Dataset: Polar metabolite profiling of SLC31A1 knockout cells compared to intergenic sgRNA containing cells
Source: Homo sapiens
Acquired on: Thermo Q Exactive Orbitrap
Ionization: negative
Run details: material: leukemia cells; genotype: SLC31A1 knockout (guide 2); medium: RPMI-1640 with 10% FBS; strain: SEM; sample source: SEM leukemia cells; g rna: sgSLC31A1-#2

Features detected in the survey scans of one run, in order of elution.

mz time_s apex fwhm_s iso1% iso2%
366.970 423 4.2e5 89 - -
395.007 423 2.2e5 21 - -
381.970 424 4.4e5 10 - -
108.003 424 3.0e5 12 - -
171.066 424 1.5e5 12 - -
180.988 424 1.1e5 46 - -
171.988 424 9.8e4 10 - -
205.035 425 7.9e5 10 - -
296.476 425 2.2e5 15 - -
527.007 425 2.0e5 8 - -
351.978 425 1.2e5 14 - -
359.985 425 1.2e5 13 - -
657.035 425 1.1e5 10 - -
261.061 427 1.3e6 24 12 -
158.014 427 5.0e5 8 - -
395.184 427 2.7e5 27 - -
274.481 427 1.7e5 9 - -
578.964 427 1.3e5 12 - -
420.937 427 1.3e5 10 - -
333.028 427 1.2e5 8 - -
317.032 427 1.1e5 13 - -
245.011 428 7.9e5 8 - -
442.959 428 3.7e5 7 - -
431.064 428 2.9e5 6 - -
391.993 428 2.2e5 14 - -
244.014 428 2.0e5 7 - -
426.999 428 1.9e5 6 - -
197.973 428 1.6e5 13 - -
243.023 428 1.2e5 13 - -
94.030 428 9.9e4 15 - -
330.015 429 8.8e5 8 - -
342.960 429 5.0e5 10 - -
359.043 429 3.3e5 8 - -
660.957 429 2.5e5 9 34 -
363.037 429 1.9e5 9 - -
438.948 429 1.9e5 13 - -
273.025 429 1.7e5 13 - -
401.053 429 1.3e5 7 - -
525.009 429 1.2e5 12 - -
167.058 429 1.1e5 82 - -
341.964 429 1.0e5 8 - -
189.040 430 1.3e6 12 11 -
116.072 430 1.1e6 10 5 -
275.041 430 7.5e5 25 12 -
179.035 430 6.9e5 13 12 -
305.032 430 6.4e5 10 - -
151.040 430 4.9e5 14 - -
223.025 430 4.4e5 12 - -
394.930 430 3.2e5 12 - -
321.019 430 2.6e5 15 - -
215.838 430 2.0e5 13 - -
304.036 430 1.5e5 10 - -
316.739 430 1.3e5 7 - -
274.018 430 9.8e4 7 - -
425.034 430 9.7e4 6 - -
227.201 430 9.5e4 15 - -
387.821 431 9.3e5 12 11 59
365.009 431 3.4e5 14 23 -
522.877 431 2.4e5 10 - -
263.017 431 1.7e5 12 - -
161.002 431 1.4e5 7 - -
483.077 431 1.2e5 10 - -
559.983 431 9.4e4 12 - -
241.035 432 1.4e6 12 13 -
360.971 432 4.2e5 16 - -
403.052 432 3.6e5 9 - -
192.051 432 3.0e5 12 - -
437.057 432 1.7e5 9 - -
516.925 432 1.1e5 12 - -
167.035 432 1.1e5 22 - -
135.045 432 1.1e5 14 - -
263.997 434 2.4e5 8 - -
151.026 434 2.2e5 9 - -
361.022 434 1.9e5 9 - -
658.992 434 1.7e5 10 - -
245.030 434 1.4e5 52 - -
375.998 434 1.3e5 15 - -
257.030 435 2.8e5 16 - -
197.911 435 2.4e5 32 - -
353.037 435 9.7e4 17 - -
204.051 436 3.4e5 15 - -
120.999 436 2.7e5 18 - -
395.015 436 1.3e5 6 - -
456.940 436 1.0e5 35 - -
274.057 436 9.4e4 21 - -
394.747 437 2.2e5 15 - -
197.999 437 1.9e5 22 - -
306.971 437 1.9e5 8 - -
343.067 437 1.1e5 16 - -
211.025 437 1.0e5 32 - -
139.040 437 9.9e4 36 - -
586.993 438 7.4e5 10 29 -
115.004 438 2.9e5 24 - -
629.005 438 2.6e5 12 31 -
85.029 438 2.4e5 13 - -
171.103 438 1.3e5 17 - -
86.025 438 1.1e5 28 - -
319.067 439 4.7e5 16 - -
80.965 439 4.2e5 93 - -
294.993 439 3.0e5 10 - -
271.046 439 1.7e5 16 - -
371.975 439 1.6e5 8 - -
106.996 441 1.4e6 10 - -
171.041 441 5.2e5 21 - -
372.971 441 3.9e5 12 24 -
201.004 441 2.0e5 16 - -
197.970 441 1.3e5 16 - -
206.030 441 1.1e5 17 - -
212.974 441 9.6e4 23 - -
152.996 442 1.0e6 10 - -
323.062 442 1.0e6 12 17 -
391.088 442 4.3e5 16 - -
108.004 442 3.7e5 16 - -
548.967 442 3.5e5 8 - -
203.056 442 1.3e5 16 - -
145.051 442 1.1e5 16 - -
176.020 442 1.0e5 22 - -
336.018 442 1.0e5 9 - -
221.155 442 9.3e4 54 - -
311.041 443 3.2e5 14 - -
333.082 443 2.0e5 12 - -
461.903 443 1.9e5 60 - -
104.035 443 1.6e5 14 - -
628.037 443 1.1e5 21 - -
378.076 443 1.1e5 12 - -
245.039 444 1.4e6 14 14 -
120.070 444 1.1e6 12 - -
197.913 444 2.5e5 69 - -
355.001 444 1.9e5 13 - -
157.014 444 1.3e5 10 - -
153.946 444 1.1e5 68 - -
243.051 444 1.1e5 22 - -
361.077 444 1.1e5 45 - -
242.028 445 1.4e6 14 18 -
166.054 445 1.4e6 87 - -
298.003 445 7.0e5 14 16 -
182.046 445 4.5e5 12 - -
259.046 445 3.7e5 27 - -
187.098 445 2.9e5 14 - -
141.019 445 1.5e5 17 - -
758.971 445 1.1e5 13 - -
100.004 445 1.1e5 25 - -
750.978 445 1.0e5 9 - -
213.067 445 9.9e4 10 - -
377.073 446 7.0e5 13 - -
331.067 446 3.5e5 29 - -
115.059 446 2.8e5 12 - -
175.025 446 1.8e5 21 - -
462.896 446 1.2e5 15 - -
347.062 446 1.2e5 24 - -
197.977 447 5.6e5 44 - -
287.041 447 5.6e5 17 - -
219.051 447 3.2e5 15 - -
701.028 447 2.5e5 14 - -
299.041 447 1.2e5 24 - -
221.030 447 1.0e5 47 - -
460.900 449 1.2e6 63 - -
199.025 449 3.7e5 16 - -
459.905 449 3.7e5 61 - -
139.999 449 3.4e5 12 - -
220.147 449 1.5e5 60 - -
237.061 449 1.5e5 23 - -
349.078 449 1.3e5 20 - -
315.072 449 1.1e5 15 - -
487.002 449 9.5e4 12 - -
198.986 450 4.8e5 57 - -
258.921 450 2.3e5 22 - -
163.061 450 1.5e5 15 - -
265.056 450 1.4e5 28 - -
550.919 450 1.3e5 17 - -
293.051 451 9.1e5 14 14 -
231.051 451 8.5e5 14 19 -
275.041 451 7.0e5 15 17 -
359.062 451 4.9e5 39 20 -
219.968 451 1.7e5 49 - -
336.899 451 1.6e5 15 - -
113.024 451 1.6e5 18 - -
301.057 451 1.5e5 24 - -
784.155 451 1.4e5 13 - -
143.035 451 1.3e5 21 - -
292.964 451 1.2e5 25 - -
289.056 452 3.9e5 22 - -
108.003 452 3.7e5 5 - -
247.046 452 3.1e5 21 - -
277.943 453 1.4e6 5 - -
172.958 453 7.5e5 16 - -
199.991 453 5.8e5 93 - -
197.996 453 5.4e5 83 - -
197.978 453 4.8e5 36 - -
87.009 453 4.6e5 22 - -
394.930 453 3.6e5 13 - -
395.177 453 3.5e5 31 - -
151.061 453 3.2e5 10 - -
153.992 453 3.0e5 52 - -
198.062 453 2.7e5 53 - -
394.762 453 2.4e5 15 - -
222.982 453 2.4e5 21 - -
159.030 453 2.3e5 13 - -
232.925 453 1.9e5 8 - -
109.041 453 1.7e5 7 - -
